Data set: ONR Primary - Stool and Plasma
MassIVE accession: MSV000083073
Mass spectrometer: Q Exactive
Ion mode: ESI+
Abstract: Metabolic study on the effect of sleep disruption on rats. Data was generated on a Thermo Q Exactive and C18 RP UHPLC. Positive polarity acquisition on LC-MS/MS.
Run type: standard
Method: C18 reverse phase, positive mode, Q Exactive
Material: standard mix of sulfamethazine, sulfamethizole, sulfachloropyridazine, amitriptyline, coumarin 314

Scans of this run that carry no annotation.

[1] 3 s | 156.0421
strong (>30%): 72.9378 113.9639 156.0421
medium (5-30%): 74.0970 90.9482 115.9642 130.0627 131.9743
weak (<5%): 61.8919 73.9380 74.9381 84.9136 86.0706 102.0821 108.9581 132.9581

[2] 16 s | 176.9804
strong (>30%): 58.0659 119.0492 149.0123 152.9386 153.9371 167.0225
medium (5-30%): 56.9655 60.9398 84.9603 90.0034 91.0547 93.9020 94.8999 125.0030 131.0019 154.9356 164.0562 170.9488 172.9474 176.9815

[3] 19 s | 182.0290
strong (>30%): 159.0131
medium (5-30%): 105.9634 113.9637 116.9663 130.9819 131.9741 144.9975 156.9971 176.9810
weak (<5%): 57.0886 80.9456 158.0166 159.9298 159.9703 182.0289

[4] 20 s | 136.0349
strong (>30%): 113.0191 122.0193 136.0347
medium (5-30%): 56.9655 97.0077 99.0037
weak (<5%): 94.9003

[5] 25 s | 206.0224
strong (>30%): 183.0064
medium (5-30%): 173.0222 184.9855 201.0171 206.0216
weak (<5%): 184.0073

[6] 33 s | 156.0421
strong (>30%): 113.9640 156.0421
medium (5-30%): 72.9378 74.0971 90.9481 115.9643 130.0630 131.9745
weak (<5%): 63.9148 78.0024 108.9586 114.9648 132.9581 132.9765 133.9750

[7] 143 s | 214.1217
strong (>30%): 214.1211
medium (5-30%): 84.9603 158.9278 176.9380 204.9332
weak (<5%): 51.0340 59.9536

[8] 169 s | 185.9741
strong (>30%): 84.9603 185.9744
medium (5-30%): 74.9316 93.0373 122.1012 162.0071 176.0155

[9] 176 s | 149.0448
strong (>30%): 91.0579 122.0195 125.9611 149.0446
medium (5-30%): 52.0080 65.0395 80.0651 89.9405 93.0372 107.9507 121.0285 130.0287 130.9664

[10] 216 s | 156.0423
strong (>30%): 72.9378 113.9640 131.9743 156.0421
medium (5-30%): 74.0971 90.9483 108.9586 115.9644 130.0632 133.9741
weak (<5%): 56.9655 73.9381 74.9382 112.0521 114.9661 132.9762

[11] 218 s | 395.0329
strong (>30%): 367.0377 385.0489
medium (5-30%): 117.8715 139.1666 257.9629 349.0278 370.0249 386.0520
weak (<5%): 121.9872

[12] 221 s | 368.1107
strong (>30%): 350.1003 368.1107
medium (5-30%): 137.0280 154.8903

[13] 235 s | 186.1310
strong (>30%): 79.0215 93.0372 163.1147
medium (5-30%): 61.0111 62.9904 81.0007 84.9603 95.0164 145.1042

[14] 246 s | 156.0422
strong (>30%): 72.9378 113.9640 131.9743 156.0421
medium (5-30%): 74.0971 90.9482 108.9586 114.9661 115.9644 130.0624
weak (<5%): 56.9657 73.9382 74.9381 132.9756 133.9750

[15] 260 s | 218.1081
strong (>30%): 218.1089
medium (5-30%): 203.0855
weak (<5%): 53.0297 90.9626 109.8804 188.0426 202.0774 204.0890

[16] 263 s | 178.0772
strong (>30%): 178.0778
medium (5-30%): 58.0659 91.0549 119.0493
weak (<5%): 53.9714 56.9656 155.9746 172.9524

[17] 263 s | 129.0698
strong (>30%): 129.0701
medium (5-30%): 84.0815 85.0077 86.0073 88.9531 97.0082 122.0193
weak (<5%): 93.9743 94.8931 106.9636 111.9691

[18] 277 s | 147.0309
strong (>30%): 124.0150
medium (5-30%): 97.0082 122.0193 123.9646 130.0291 142.0257 147.0309
weak (<5%): 123.0226

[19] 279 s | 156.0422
strong (>30%): 72.9378 113.9640 131.9744 156.0421
medium (5-30%): 74.0971 74.9381 90.9482 108.9588 114.9664 115.9646 130.0631 133.9742
weak (<5%): 73.9381 132.9778

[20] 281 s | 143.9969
strong (>30%): 79.0185 84.9603 88.0237 122.0195
medium (5-30%): 56.9656 97.0081 102.9706 120.0238 120.9810 121.9663
weak (<5%): 70.0132 134.0126

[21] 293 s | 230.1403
strong (>30%): 56.9657 208.0626 230.1404
medium (5-30%): 70.9810 79.0752 84.9604 148.0872 196.9448 199.0575 206.9293 224.9395

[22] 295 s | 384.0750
strong (>30%): 316.0855 384.0752
medium (5-30%): 292.0852 298.0761 328.0860 334.0950 346.0958 364.1108
weak (<5%): 160.9209 163.8414 174.9748 274.0719 310.0743 347.0984

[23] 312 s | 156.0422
strong (>30%): 72.9378 90.9482 113.9640 131.9744 156.0421
medium (5-30%): 74.0971 74.9381 108.9586 114.9652 115.9644 130.0630 133.9747
weak (<5%): 56.9656 73.9383 74.9316 92.9486 132.9772

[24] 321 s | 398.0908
strong (>30%): 316.0855 334.0961 398.0909
medium (5-30%): 298.0742 328.0852 346.0959 360.0750 370.0600
weak (<5%): 276.0912 317.0883 335.0989 339.1019 388.0695

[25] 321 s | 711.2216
strong (>30%): 398.0909 416.1013
medium (5-30%): 316.0854 334.0962 370.0589 399.0941
weak (<5%): 346.0960 417.1050

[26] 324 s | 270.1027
strong (>30%): 213.1104 270.1025
medium (5-30%): 184.1121 185.1152 212.1072 214.1136
weak (<5%): 186.1184 241.1051

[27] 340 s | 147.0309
strong (>30%): 124.0151
medium (5-30%): 111.9952 122.0192 123.9643 130.0287 142.0257 147.0310
weak (<5%): 64.9280 97.0079

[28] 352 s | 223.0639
strong (>30%): 76.0053 147.1546 171.8978 176.9804 199.9958 223.0639

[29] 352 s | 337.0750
strong (>30%): 337.0745
weak (<5%): 50.9011 87.9478 151.9394 196.0175 297.3026 303.9920

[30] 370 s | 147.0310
strong (>30%): 123.9646 124.0151
medium (5-30%): 56.9656 97.0082 122.0197 130.0290 142.0258
weak (<5%): 64.9280 104.8810 117.0330

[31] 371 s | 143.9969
strong (>30%): 79.0185 84.9603 88.0237 121.9664 122.0194
medium (5-30%): 56.9656 70.0133 102.9707 103.9561 116.0026 120.9652 120.9812 134.0127
weak (<5%): 60.9585 62.9297 97.0082 120.0236 143.9966

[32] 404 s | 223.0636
strong (>30%): 53.0821 116.0474 138.8334 187.0497 223.0635

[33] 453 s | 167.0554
strong (>30%): 84.9603
medium (5-30%): 102.9707 115.9645 117.9597 118.9675 120.9811 124.0872 135.9703 143.9967 149.0230 167.0552
weak (<5%): 56.9656 95.0496 116.9720 125.0907 125.9863

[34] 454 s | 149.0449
strong (>30%): 67.9356 121.0289 126.9721 140.9512 144.9828 149.0442
medium (5-30%): 53.0709

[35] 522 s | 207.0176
strong (>30%): 115.9643 133.9746
medium (5-30%): 116.9721 148.0864 156.9902 165.1133 165.9908 184.0013
weak (<5%): 124.0871 166.0971

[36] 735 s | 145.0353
strong (>30%): 122.0195
medium (5-30%): 84.9603 97.0081 121.9664
weak (<5%): 102.9707 145.0352
